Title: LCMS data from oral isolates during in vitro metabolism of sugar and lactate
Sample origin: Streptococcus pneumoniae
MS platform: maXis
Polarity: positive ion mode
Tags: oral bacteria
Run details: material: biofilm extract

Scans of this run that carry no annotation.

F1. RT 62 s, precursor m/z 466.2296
129.102 (23%)
138.048 (14%)
143.080 (14%)
145.123 (9%)
171.045 (10%)
188.070 (20%)
190.089 (10%)
203.104 (12%)
205.095 (11%)
206.097 (14%)
262.146 (10%)
281.121 (10%)
319.133 (12%)
320.672 (10%)
338.169 (18%)
409.210 (14%)
411.165 (10%)
412.170 (13%)
421.202 (20%)
423.205 (11%)
424.192 (10%)
431.230 (10%)
441.197 (11%)
445.136 (10%)
458.174 (10%)
463.220 (23%)
464.215 (19%)
466.225 (100%)

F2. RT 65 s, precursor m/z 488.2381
132.102 (4%)
143.081 (13%)
143.118 (10%)
148.063 (6%)
155.082 (4%)
171.076 (12%)
188.068 (11%)
205.091 (8%)
229.156 (3%)
261.143 (6%)
286.176 (8%)
318.129 (100%)
319.131 (24%)
486.253 (4%)
488.238 (9%)

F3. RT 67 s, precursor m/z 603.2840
127.084 (7%)
143.080 (12%)
155.082 (23%)
159.089 (8%)
166.053 (8%)
171.075 (12%)
188.072 (17%)
191.066 (10%)
199.110 (27%)
205.095 (6%)
242.112 (15%)
245.094 (7%)
256.128 (6%)
262.100 (7%)
263.105 (50%)
265.097 (7%)
320.127 (38%)
353.179 (7%)
357.172 (7%)
417.178 (100%)
418.181 (26%)
419.181 (9%)
432.165 (20%)
502.219 (9%)
503.205 (10%)
504.247 (8%)
601.285 (10%)
603.277 (50%)

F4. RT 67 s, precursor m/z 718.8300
171.076 (19%)
188.067 (16%)
205.095 (22%)
207.091 (10%)
244.126 (19%)
245.128 (10%)
268.128 (8%)
318.129 (100%)
319.129 (26%)
360.127 (8%)
361.125 (8%)
399.673 (8%)
414.205 (19%)
448.197 (10%)
488.236 (27%)
489.237 (23%)
490.243 (14%)
502.207 (10%)
502.721 (9%)
505.219 (8%)
512.230 (12%)
575.273 (8%)
589.795 (9%)
600.284 (10%)
655.277 (10%)
681.307 (24%)
717.310 (12%)
718.823 (47%)

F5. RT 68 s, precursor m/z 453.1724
127.085 (28%)
143.083 (12%)
157.098 (20%)
188.066 (23%)
189.072 (15%)
205.096 (12%)
225.102 (20%)
227.076 (28%)
245.083 (12%)
246.108 (26%)
247.112 (15%)
251.100 (14%)
275.098 (13%)
283.167 (20%)
296.099 (11%)
305.110 (12%)
322.172 (16%)
323.175 (14%)
354.155 (13%)
360.137 (20%)
362.156 (12%)
377.690 (37%)
378.190 (17%)
405.204 (14%)
431.527 (12%)
450.226 (36%)
451.235 (12%)
453.170 (100%)

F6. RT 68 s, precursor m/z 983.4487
127.088 (11%)
155.085 (12%)
230.113 (12%)
315.182 (13%)
325.150 (11%)
327.166 (12%)
342.168 (12%)
398.165 (15%)
442.226 (12%)
458.204 (12%)
464.655 (12%)
483.206 (12%)
488.231 (11%)
494.183 (11%)
529.264 (14%)
531.278 (13%)
534.117 (13%)
540.742 (12%)
568.258 (12%)
571.170 (11%)
578.241 (11%)
641.297 (14%)
732.266 (11%)
763.813 (14%)
797.334 (17%)
830.387 (11%)
893.491 (13%)
983.440 (100%)

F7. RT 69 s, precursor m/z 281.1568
103.053 (11%)
117.057 (9%)
120.080 (100%)
121.083 (13%)
127.084 (12%)
129.100 (16%)
131.004 (6%)
133.057 (7%)
143.078 (10%)
144.076 (8%)
148.119 (6%)
155.079 (10%)
166.091 (8%)
171.080 (8%)
172.080 (6%)
175.082 (7%)
188.070 (7%)
209.069 (7%)
210.068 (7%)
222.096 (7%)
223.112 (7%)
226.154 (7%)
229.102 (7%)
244.165 (27%)
245.168 (9%)
247.254 (8%)
249.095 (7%)
264.096 (8%)

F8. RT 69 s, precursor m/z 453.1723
143.084 (11%)
163.089 (11%)
171.077 (11%)
189.082 (13%)
225.119 (10%)
226.116 (12%)
246.108 (14%)
247.107 (15%)
262.149 (11%)
266.108 (17%)
281.121 (11%)
289.095 (12%)
297.129 (11%)
320.134 (20%)
337.063 (11%)
342.202 (12%)
352.109 (11%)
353.139 (21%)
354.126 (15%)
377.693 (24%)
378.159 (12%)
378.190 (16%)
389.135 (24%)
406.202 (12%)
416.213 (16%)
450.231 (23%)
451.236 (24%)
453.167 (100%)

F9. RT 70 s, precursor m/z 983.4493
127.086 (15%)
155.079 (22%)
187.105 (21%)
224.094 (13%)
229.160 (13%)
245.122 (13%)
250.120 (14%)
268.131 (16%)
313.189 (13%)
325.139 (14%)
379.201 (13%)
408.180 (15%)
416.176 (15%)
455.197 (14%)
487.207 (14%)
501.255 (15%)
512.272 (15%)
519.228 (16%)
523.235 (14%)
541.229 (13%)
641.295 (13%)
686.340 (13%)
689.263 (14%)
727.326 (14%)
735.318 (13%)
740.318 (18%)
741.321 (21%)
983.436 (100%)

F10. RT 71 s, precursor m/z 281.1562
103.053 (30%)
111.059 (6%)
120.080 (100%)
121.084 (12%)
122.055 (7%)
127.086 (9%)
129.102 (13%)
135.101 (7%)
139.112 (6%)
143.081 (10%)
147.111 (6%)
155.081 (14%)
161.110 (6%)
163.090 (7%)
171.074 (12%)
177.105 (8%)
192.109 (7%)
205.098 (10%)
208.124 (11%)
212.083 (7%)
226.153 (12%)
231.946 (7%)
236.919 (6%)
244.165 (29%)
246.170 (6%)
261.122 (9%)
279.091 (6%)
281.153 (16%)

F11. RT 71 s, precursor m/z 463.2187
129.068 (12%)
129.106 (16%)
138.056 (12%)
142.052 (12%)
152.032 (11%)
170.039 (14%)
186.089 (10%)
191.118 (16%)
218.128 (15%)
226.110 (10%)
233.026 (11%)
244.125 (14%)
253.078 (10%)
300.135 (10%)
320.154 (22%)
345.028 (11%)
353.781 (11%)
366.153 (27%)
367.164 (10%)
371.125 (20%)
438.693 (10%)
445.222 (10%)
446.174 (13%)
460.243 (11%)
461.130 (11%)
461.160 (13%)
461.659 (15%)
463.215 (100%)

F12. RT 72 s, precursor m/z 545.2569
127.091 (22%)
129.061 (30%)
143.081 (40%)
143.120 (21%)
144.064 (44%)
155.079 (21%)
169.096 (24%)
171.076 (57%)
172.086 (17%)
214.122 (16%)
242.111 (34%)
263.106 (30%)
318.129 (29%)
375.148 (100%)
376.149 (25%)
382.183 (17%)
389.143 (17%)
412.221 (21%)
417.180 (53%)
418.182 (33%)
432.166 (18%)
434.144 (16%)
442.117 (16%)
474.719 (17%)
514.244 (18%)
539.250 (21%)
543.289 (22%)
545.251 (31%)

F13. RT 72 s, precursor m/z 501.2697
140.092 (13%)
141.064 (19%)
143.081 (18%)
155.083 (15%)
171.073 (62%)
188.103 (13%)
215.134 (20%)
245.087 (15%)
256.169 (17%)
269.162 (13%)
284.166 (16%)
285.161 (15%)
288.117 (20%)
296.108 (20%)
301.156 (16%)
302.135 (22%)
303.107 (13%)
317.118 (13%)
338.142 (14%)
351.314 (14%)
357.176 (14%)
373.208 (100%)
374.212 (15%)
384.207 (14%)
412.217 (44%)
420.192 (14%)
484.253 (19%)
487.235 (13%)

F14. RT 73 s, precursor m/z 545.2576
101.069 (13%)
143.079 (34%)
143.116 (15%)
144.081 (12%)
171.075 (34%)
173.052 (11%)
188.070 (13%)
189.088 (11%)
197.101 (11%)
205.084 (13%)
230.113 (13%)
242.115 (12%)
247.115 (11%)
276.115 (12%)
315.167 (11%)
318.128 (16%)
343.170 (25%)
375.149 (100%)
376.150 (30%)
412.215 (13%)
413.219 (18%)
417.178 (18%)
419.186 (11%)
488.232 (11%)
503.237 (11%)
513.234 (12%)
543.272 (17%)
545.253 (50%)

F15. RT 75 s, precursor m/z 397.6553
120.081 (8%)
127.085 (33%)
143.120 (7%)
155.079 (37%)
172.080 (11%)
180.065 (7%)
189.086 (9%)
190.071 (7%)
204.071 (10%)
209.077 (7%)
214.093 (8%)
229.120 (10%)
239.112 (7%)
245.072 (7%)
247.109 (88%)
248.091 (12%)
252.136 (10%)
264.085 (8%)
271.092 (8%)
291.105 (7%)
304.133 (36%)
307.177 (7%)
335.819 (8%)
341.804 (8%)
350.170 (7%)
353.953 (7%)
362.136 (11%)
397.651 (100%)

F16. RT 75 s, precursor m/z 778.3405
110.076 (12%)
127.084 (23%)
171.071 (13%)
189.091 (12%)
295.139 (12%)
318.130 (18%)
360.105 (14%)
391.152 (13%)
398.203 (20%)
401.186 (17%)
404.049 (12%)
424.155 (14%)
444.254 (14%)
471.233 (13%)
475.698 (14%)
511.245 (17%)
512.191 (12%)
521.234 (12%)
524.228 (12%)
547.776 (14%)
606.283 (12%)
655.337 (14%)
668.213 (12%)
717.302 (13%)
759.299 (12%)
774.322 (15%)
776.358 (15%)
778.333 (100%)

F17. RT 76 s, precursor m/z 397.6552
127.086 (31%)
136.075 (6%)
155.081 (18%)
157.094 (8%)
173.093 (10%)
173.115 (6%)
197.095 (6%)
247.108 (100%)
248.100 (6%)
252.084 (9%)
252.136 (7%)
254.114 (6%)
264.098 (6%)
269.101 (9%)
270.144 (8%)
299.115 (6%)
304.131 (44%)
315.161 (6%)
319.102 (6%)
328.095 (6%)
336.800 (6%)
342.099 (7%)
353.133 (6%)
362.133 (7%)
367.652 (6%)
379.142 (9%)
389.154 (9%)
397.653 (72%)

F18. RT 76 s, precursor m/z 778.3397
171.073 (15%)
199.081 (13%)
226.163 (11%)
242.115 (10%)
244.126 (10%)
251.159 (12%)
252.135 (11%)
292.091 (12%)
305.141 (9%)
340.095 (12%)
398.197 (16%)
445.732 (11%)
465.359 (10%)
483.767 (11%)
488.226 (11%)
511.275 (10%)
528.223 (12%)
541.103 (10%)
547.245 (11%)
592.270 (15%)
600.772 (12%)
613.122 (10%)
656.754 (11%)
663.258 (12%)
707.288 (12%)
756.959 (10%)
776.342 (10%)
778.337 (100%)

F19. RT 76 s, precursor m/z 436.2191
127.087 (8%)
141.064 (8%)
151.052 (6%)
156.078 (7%)
163.150 (5%)
171.077 (8%)
183.075 (7%)
183.152 (5%)
187.070 (13%)
211.103 (8%)
227.108 (6%)
233.093 (5%)
244.126 (6%)
268.127 (8%)
284.122 (6%)
308.157 (20%)
309.159 (5%)
312.151 (6%)
335.141 (6%)
341.162 (14%)
352.134 (9%)
352.685 (5%)
361.161 (6%)
386.142 (6%)
391.195 (18%)
414.193 (9%)
434.225 (10%)
436.216 (100%)

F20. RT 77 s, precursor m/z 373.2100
129.102 (22%)
130.053 (13%)
132.065 (100%)
143.120 (27%)
148.119 (13%)
155.080 (14%)
171.111 (19%)
173.090 (29%)
205.117 (18%)
213.145 (17%)
214.156 (19%)
242.149 (90%)
245.065 (12%)
245.150 (24%)
265.154 (13%)
270.183 (17%)
271.944 (14%)
286.145 (17%)
298.170 (14%)
303.116 (18%)
311.175 (16%)
318.165 (13%)
321.086 (12%)
325.114 (14%)
338.999 (13%)
354.140 (12%)
371.223 (12%)
373.211 (26%)

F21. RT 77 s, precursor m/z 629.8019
143.116 (21%)
244.175 (17%)
258.101 (27%)
299.167 (15%)
315.681 (15%)
318.128 (54%)
321.116 (16%)
325.145 (17%)
350.129 (15%)
383.155 (16%)
397.201 (18%)
416.212 (25%)
430.236 (15%)
460.661 (16%)
488.236 (17%)
503.712 (16%)
511.197 (40%)
511.700 (17%)
534.237 (16%)
545.268 (17%)
586.277 (41%)
617.758 (20%)
620.788 (16%)
622.017 (21%)
627.270 (23%)
627.311 (22%)
627.787 (42%)
629.797 (100%)

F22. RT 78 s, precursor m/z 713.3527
141.108 (17%)
171.073 (24%)
227.114 (15%)
243.116 (17%)
244.126 (29%)
260.120 (20%)
284.115 (22%)
312.172 (17%)
315.170 (32%)
317.154 (16%)
318.131 (15%)
339.168 (21%)
344.093 (15%)
369.207 (15%)
400.241 (15%)
406.140 (15%)
414.238 (19%)
430.203 (15%)
471.112 (15%)
488.239 (31%)
511.207 (15%)
541.134 (17%)
543.240 (33%)
544.232 (26%)
583.661 (15%)
590.295 (15%)
702.751 (19%)
713.349 (100%)

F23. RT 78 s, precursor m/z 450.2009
120.080 (17%)
129.102 (13%)
130.049 (13%)
143.080 (10%)
156.078 (7%)
167.052 (7%)
171.077 (12%)
227.102 (7%)
232.085 (8%)
244.128 (62%)
245.130 (13%)
246.107 (100%)
247.112 (22%)
262.101 (12%)
273.102 (7%)
294.086 (7%)
318.126 (40%)
320.348 (7%)
331.119 (8%)
333.732 (7%)
389.662 (7%)
413.169 (7%)
414.233 (29%)
422.726 (7%)
430.186 (8%)
430.247 (8%)
447.747 (7%)
450.200 (20%)

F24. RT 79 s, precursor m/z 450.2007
120.079 (5%)
130.052 (6%)
143.080 (9%)
171.076 (18%)
177.104 (9%)
183.076 (7%)
187.075 (7%)
189.087 (6%)
205.095 (4%)
214.017 (5%)
228.097 (5%)
234.075 (5%)
240.100 (6%)
244.129 (34%)
246.108 (100%)
247.108 (10%)
261.103 (4%)
279.132 (6%)
284.082 (5%)
313.154 (4%)
318.129 (28%)
319.133 (5%)
352.793 (4%)
383.132 (4%)
410.717 (4%)
414.236 (18%)
447.195 (4%)
450.198 (12%)

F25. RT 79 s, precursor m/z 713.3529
147.077 (11%)
171.077 (31%)
171.111 (18%)
185.090 (15%)
227.119 (13%)
242.107 (19%)
244.128 (17%)
246.109 (14%)
268.123 (19%)
284.119 (15%)
311.172 (12%)
315.164 (27%)
318.130 (38%)
339.163 (22%)
412.188 (19%)
430.191 (14%)
431.193 (15%)
485.238 (31%)
486.232 (23%)
543.246 (40%)
544.237 (17%)
549.701 (11%)
589.795 (16%)
590.777 (14%)
600.257 (11%)
605.301 (12%)
710.317 (14%)
713.351 (100%)

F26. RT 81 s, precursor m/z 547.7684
147.078 (38%)
169.101 (34%)
171.076 (51%)
230.110 (38%)
242.085 (30%)
244.131 (37%)
244.174 (26%)
315.172 (30%)
318.126 (41%)
319.135 (33%)
339.168 (37%)
343.171 (35%)
349.154 (24%)
349.202 (24%)
429.681 (30%)
432.167 (38%)
457.250 (32%)
462.197 (32%)
474.726 (47%)
475.226 (33%)
486.221 (30%)
488.234 (52%)
513.234 (68%)
538.752 (24%)
545.251 (50%)
545.260 (57%)
546.251 (72%)
547.766 (100%)

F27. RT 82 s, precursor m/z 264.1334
103.054 (16%)
124.015 (17%)
129.057 (14%)
130.050 (27%)
142.047 (20%)
143.079 (21%)
148.044 (18%)
157.132 (43%)
160.056 (14%)
165.057 (16%)
176.018 (15%)
183.044 (14%)
199.045 (14%)
216.125 (14%)
218.142 (16%)
229.075 (16%)
236.101 (15%)
244.168 (21%)
245.090 (52%)
246.091 (20%)
247.090 (16%)
248.184 (14%)
250.101 (20%)
264.131 (100%)

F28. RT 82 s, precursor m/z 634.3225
143.088 (18%)
163.108 (37%)
164.082 (15%)
181.095 (16%)
181.129 (15%)
208.125 (16%)
244.129 (22%)
254.139 (16%)
255.105 (16%)
260.156 (30%)
264.127 (16%)
289.142 (15%)
318.128 (34%)
323.114 (17%)
358.170 (17%)
389.198 (15%)
425.176 (30%)
430.224 (17%)
451.156 (15%)
483.744 (16%)
530.233 (23%)
541.149 (20%)
546.719 (17%)
557.244 (15%)
576.249 (21%)
588.745 (16%)
632.260 (41%)
634.317 (100%)

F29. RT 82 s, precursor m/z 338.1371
120.080 (100%)
121.081 (27%)
132.063 (16%)
156.050 (16%)
159.076 (23%)
166.086 (51%)
168.039 (15%)
171.113 (16%)
173.059 (35%)
180.084 (15%)
194.070 (15%)
205.101 (20%)
226.154 (16%)
229.130 (16%)
233.117 (15%)
235.110 (42%)
236.133 (16%)
240.075 (17%)
254.073 (17%)
257.172 (16%)
267.099 (16%)
281.110 (42%)
299.301 (18%)
299.683 (15%)
306.148 (35%)
320.163 (45%)
326.676 (15%)
338.138 (18%)

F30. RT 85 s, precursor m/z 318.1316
62.054 (12%)
120.080 (100%)
121.082 (23%)
127.083 (25%)
128.068 (17%)
130.053 (14%)
137.030 (13%)
144.083 (20%)
166.083 (14%)
171.079 (28%)
177.101 (64%)
178.104 (30%)
185.074 (13%)
189.059 (14%)
198.043 (12%)
198.088 (14%)
220.093 (13%)
239.031 (12%)
242.145 (17%)
247.170 (13%)
259.116 (13%)
268.098 (19%)
274.068 (13%)
283.101 (26%)
290.206 (14%)
291.010 (14%)
292.102 (21%)
316.199 (39%)

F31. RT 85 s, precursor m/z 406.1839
98.060 (12%)
122.073 (13%)
127.086 (20%)
129.102 (16%)
141.063 (22%)
142.061 (14%)
147.113 (24%)
159.078 (22%)
187.071 (20%)
187.107 (40%)
211.103 (16%)
225.123 (19%)
280.091 (13%)
283.110 (13%)
286.135 (13%)
296.105 (24%)
310.107 (19%)
311.111 (13%)
313.126 (16%)
314.127 (13%)
321.125 (14%)
325.118 (14%)
357.167 (18%)
388.119 (13%)
397.175 (22%)
406.178 (100%)

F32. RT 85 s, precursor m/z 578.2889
116.066 (24%)
144.087 (20%)
189.087 (14%)
217.118 (31%)
244.130 (23%)
256.129 (27%)
256.161 (16%)
318.123 (22%)
376.674 (15%)
398.126 (16%)
406.200 (15%)
442.230 (15%)
488.130 (17%)
499.244 (15%)
502.723 (15%)
506.147 (15%)
511.246 (17%)
519.747 (15%)
559.751 (22%)
569.281 (20%)
569.775 (17%)
570.274 (18%)
574.791 (17%)
575.266 (28%)
576.262 (16%)
576.298 (30%)
576.787 (20%)
578.281 (100%)

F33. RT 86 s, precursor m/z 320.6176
121.084 (38%)
148.041 (40%)
168.065 (38%)
170.052 (42%)
173.102 (39%)
177.103 (52%)
184.036 (38%)
190.073 (45%)
194.077 (40%)
205.093 (37%)
206.079 (39%)
221.089 (42%)
225.123 (38%)
234.060 (38%)
234.094 (39%)
237.081 (63%)
240.094 (46%)
247.107 (52%)
248.112 (37%)
249.774 (37%)
253.141 (41%)
256.114 (64%)
266.121 (39%)
283.099 (100%)
292.109 (73%)
294.101 (41%)
317.111 (41%)
319.105 (38%)

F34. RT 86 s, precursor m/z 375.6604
127.085 (12%)
143.116 (7%)
169.098 (11%)
187.066 (8%)
188.114 (8%)
202.120 (7%)
202.182 (7%)
203.100 (13%)
212.096 (7%)
215.084 (7%)
227.071 (8%)
233.125 (11%)
244.169 (8%)
245.079 (7%)
261.122 (14%)
262.126 (13%)
269.086 (7%)
272.095 (7%)
277.105 (7%)
281.125 (7%)
292.087 (7%)
320.106 (8%)
324.784 (7%)
327.129 (12%)
327.166 (11%)
328.175 (7%)
358.170 (7%)
375.657 (100%)

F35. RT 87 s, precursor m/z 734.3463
115.089 (8%)
149.014 (8%)
156.073 (9%)
177.100 (8%)
243.141 (8%)
247.110 (14%)
325.146 (9%)
330.110 (10%)
348.181 (9%)
375.656 (12%)
380.209 (9%)
390.381 (8%)
425.176 (9%)
485.195 (9%)
519.074 (9%)
527.683 (8%)
578.244 (8%)
590.286 (8%)
590.777 (9%)
617.115 (8%)
622.030 (13%)
640.223 (9%)
644.013 (28%)
663.295 (21%)
664.314 (10%)
686.277 (11%)
722.755 (9%)
734.344 (100%)

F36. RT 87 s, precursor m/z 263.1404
91.054 (10%)
111.076 (11%)
121.083 (11%)
127.111 (11%)
129.102 (18%)
130.064 (11%)
149.014 (12%)
149.111 (11%)
157.135 (19%)
163.015 (11%)
166.086 (18%)
167.117 (10%)
171.034 (13%)
177.062 (10%)
182.090 (10%)
187.059 (10%)
198.118 (11%)
203.080 (28%)
204.076 (12%)
239.976 (10%)
243.139 (12%)
244.113 (10%)
244.164 (18%)
245.093 (53%)
250.107 (13%)
256.081 (10%)
261.122 (12%)
263.138 (100%)

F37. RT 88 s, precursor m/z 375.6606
115.091 (9%)
136.054 (9%)
143.085 (13%)
156.083 (9%)
201.121 (13%)
211.070 (8%)
233.124 (11%)
242.121 (9%)
244.082 (9%)
245.072 (11%)
255.084 (8%)
255.117 (8%)
258.082 (8%)
261.120 (13%)
269.149 (9%)
275.091 (8%)
276.108 (8%)
286.105 (9%)
326.126 (9%)
340.145 (9%)
341.140 (9%)
353.111 (12%)
353.683 (8%)
355.666 (9%)
361.651 (8%)
362.136 (9%)
372.149 (8%)
375.658 (100%)

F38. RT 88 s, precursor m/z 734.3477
141.100 (6%)
186.086 (6%)
187.111 (8%)
256.091 (6%)
268.127 (6%)
318.118 (7%)
345.005 (6%)
357.184 (11%)
376.151 (7%)
382.163 (6%)
409.657 (6%)
422.329 (7%)
436.189 (10%)
436.673 (6%)
472.180 (8%)
486.721 (6%)
489.240 (9%)
497.693 (8%)
601.294 (7%)
619.783 (6%)
622.021 (7%)
644.011 (22%)
663.305 (18%)
666.333 (6%)
681.349 (6%)
732.288 (8%)
732.563 (9%)
734.344 (100%)

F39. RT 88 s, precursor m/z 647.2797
120.082 (18%)
183.074 (14%)
251.093 (10%)
286.179 (11%)
323.114 (10%)
352.135 (10%)
377.656 (11%)
408.180 (9%)
409.185 (10%)
416.232 (10%)
429.141 (10%)
443.164 (10%)
460.157 (11%)
469.175 (10%)
483.771 (12%)
526.774 (11%)
544.274 (14%)
562.287 (10%)
564.235 (10%)
576.252 (10%)
609.288 (12%)
620.283 (12%)
620.739 (10%)
629.263 (15%)
644.011 (90%)
645.013 (30%)
645.754 (32%)
647.272 (100%)

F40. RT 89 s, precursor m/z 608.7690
170.099 (18%)
300.107 (18%)
332.987 (16%)
347.127 (16%)
379.162 (17%)
394.185 (17%)
403.093 (16%)
411.160 (17%)
438.226 (19%)
456.748 (15%)
459.688 (17%)
467.753 (17%)
497.209 (16%)
497.697 (18%)
502.112 (16%)
529.262 (18%)
529.715 (22%)
535.709 (23%)
535.751 (20%)
536.742 (16%)
572.755 (17%)
600.256 (28%)
601.806 (18%)
602.266 (17%)
606.243 (16%)
606.796 (22%)
607.265 (20%)
608.764 (100%)

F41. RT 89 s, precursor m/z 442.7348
116.070 (13%)
129.066 (16%)
143.119 (15%)
147.076 (23%)
155.084 (9%)
169.131 (13%)
171.075 (18%)
181.095 (12%)
188.102 (13%)
197.100 (16%)
214.127 (21%)
216.129 (9%)
231.096 (100%)
232.099 (12%)
238.766 (10%)
244.129 (15%)
256.172 (11%)
313.151 (14%)
326.169 (13%)
332.123 (9%)
355.703 (10%)
369.694 (30%)
405.214 (20%)
405.446 (11%)
405.711 (17%)
431.176 (10%)
441.232 (21%)
442.733 (14%)

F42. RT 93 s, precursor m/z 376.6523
141.043 (51%)
171.079 (73%)
227.074 (44%)
229.084 (52%)
233.126 (64%)
239.074 (45%)
239.096 (43%)
240.081 (43%)
249.073 (52%)
256.089 (43%)
260.122 (96%)
261.085 (94%)
261.120 (94%)
262.097 (44%)
268.129 (100%)
289.173 (44%)
297.270 (45%)
298.114 (77%)
299.136 (50%)
310.182 (52%)
318.123 (47%)
327.111 (53%)
340.138 (54%)
346.812 (44%)
368.662 (72%)
369.650 (63%)
372.818 (53%)
374.660 (48%)

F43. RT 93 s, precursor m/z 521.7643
127.097 (19%)
143.079 (16%)
159.076 (23%)
173.052 (17%)
177.097 (22%)
182.092 (18%)
185.087 (17%)
187.071 (21%)
193.103 (17%)
200.105 (28%)
240.094 (23%)
243.158 (19%)
246.107 (20%)
293.107 (21%)
318.131 (33%)
358.173 (18%)
374.201 (79%)
374.676 (17%)
376.163 (17%)
376.203 (21%)
384.166 (19%)
386.167 (35%)
429.744 (20%)
438.125 (19%)
489.174 (17%)
519.746 (19%)
519.779 (21%)
521.758 (100%)

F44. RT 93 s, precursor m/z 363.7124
115.087 (48%)
127.085 (59%)
129.103 (34%)
134.092 (34%)
143.079 (82%)
147.112 (46%)
155.085 (37%)
170.034 (37%)
185.085 (39%)
197.078 (37%)
211.148 (34%)
213.107 (36%)
216.069 (39%)
226.049 (35%)
244.164 (70%)
285.191 (34%)
292.159 (36%)
301.186 (35%)
305.166 (34%)
321.007 (36%)
328.690 (35%)
337.147 (37%)
354.709 (100%)
355.135 (34%)
361.153 (39%)
361.190 (35%)
361.690 (65%)
363.709 (79%)

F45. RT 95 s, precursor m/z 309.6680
103.055 (4%)
120.080 (86%)
121.081 (8%)
128.069 (3%)
129.103 (11%)
130.085 (5%)
130.106 (3%)
136.076 (4%)
143.079 (6%)
147.112 (15%)
155.079 (5%)
171.076 (10%)
173.093 (3%)
177.101 (100%)
178.105 (9%)
189.090 (3%)
205.098 (25%)
206.098 (6%)
208.120 (6%)
226.154 (7%)
244.166 (24%)
245.169 (5%)
286.141 (4%)
301.186 (12%)

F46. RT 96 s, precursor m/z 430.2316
110.073 (3%)
129.101 (7%)
143.079 (15%)
143.118 (7%)
147.076 (6%)
171.078 (8%)
187.108 (4%)
245.112 (10%)
260.123 (100%)
261.125 (29%)
265.112 (4%)
285.106 (4%)
315.161 (4%)
331.217 (4%)
341.186 (5%)
367.183 (3%)
418.806 (3%)
428.248 (7%)
428.707 (3%)
430.229 (3%)

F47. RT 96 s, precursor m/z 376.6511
101.074 (51%)
113.084 (30%)
120.081 (41%)
143.079 (33%)
143.114 (37%)
151.093 (30%)
252.084 (30%)
257.086 (31%)
260.117 (38%)
261.123 (62%)
262.140 (63%)
267.092 (44%)
268.059 (45%)
280.101 (41%)
289.102 (29%)
295.061 (30%)
297.122 (29%)
299.106 (41%)
310.091 (31%)
323.109 (38%)
324.082 (45%)
327.111 (100%)
337.655 (29%)
338.135 (29%)
339.120 (29%)
339.871 (33%)
367.167 (33%)
368.129 (47%)

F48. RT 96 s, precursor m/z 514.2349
114.056 (11%)
138.053 (9%)
142.048 (11%)
143.082 (22%)
155.080 (11%)
167.124 (11%)
171.078 (10%)
186.091 (9%)
188.100 (14%)
189.084 (13%)
204.105 (9%)
228.134 (14%)
230.110 (9%)
244.126 (19%)
244.160 (12%)
247.110 (19%)
266.117 (10%)
282.113 (9%)
309.674 (10%)
318.133 (11%)
398.134 (9%)
406.862 (11%)
414.436 (9%)
453.662 (11%)
454.200 (15%)
467.221 (11%)
484.546 (9%)
514.231 (100%)

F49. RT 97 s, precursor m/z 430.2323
143.081 (11%)
143.117 (5%)
144.120 (3%)
147.076 (3%)
155.081 (4%)
171.074 (7%)
245.114 (8%)
260.123 (100%)
261.126 (16%)
262.122 (4%)
285.158 (3%)
342.194 (3%)
428.247 (15%)
430.233 (6%)

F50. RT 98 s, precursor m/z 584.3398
138.064 (36%)
143.119 (37%)
155.081 (80%)
171.079 (44%)
171.120 (35%)
189.087 (46%)
226.120 (54%)
228.049 (35%)
244.126 (55%)
253.075 (37%)
270.142 (34%)
272.121 (43%)
286.139 (93%)
343.156 (34%)
361.149 (40%)
371.102 (34%)
377.148 (34%)
414.160 (60%)
418.189 (100%)
501.265 (35%)
508.756 (35%)
513.264 (50%)
518.258 (54%)
558.003 (36%)
581.717 (38%)
581.778 (35%)
582.291 (57%)
582.570 (36%)

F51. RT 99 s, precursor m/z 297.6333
167.063 (14%)
172.039 (13%)
175.079 (27%)
179.073 (15%)
184.080 (13%)
185.066 (15%)
190.062 (13%)
190.084 (15%)
192.082 (13%)
197.090 (13%)
210.122 (13%)
213.939 (13%)
214.099 (19%)
220.072 (27%)
221.030 (13%)
233.099 (14%)
237.097 (27%)
243.104 (13%)
249.063 (15%)
257.240 (22%)
264.115 (14%)
264.759 (21%)
275.118 (100%)
278.006 (15%)
289.118 (78%)
295.085 (14%)
295.165 (16%)
296.131 (23%)
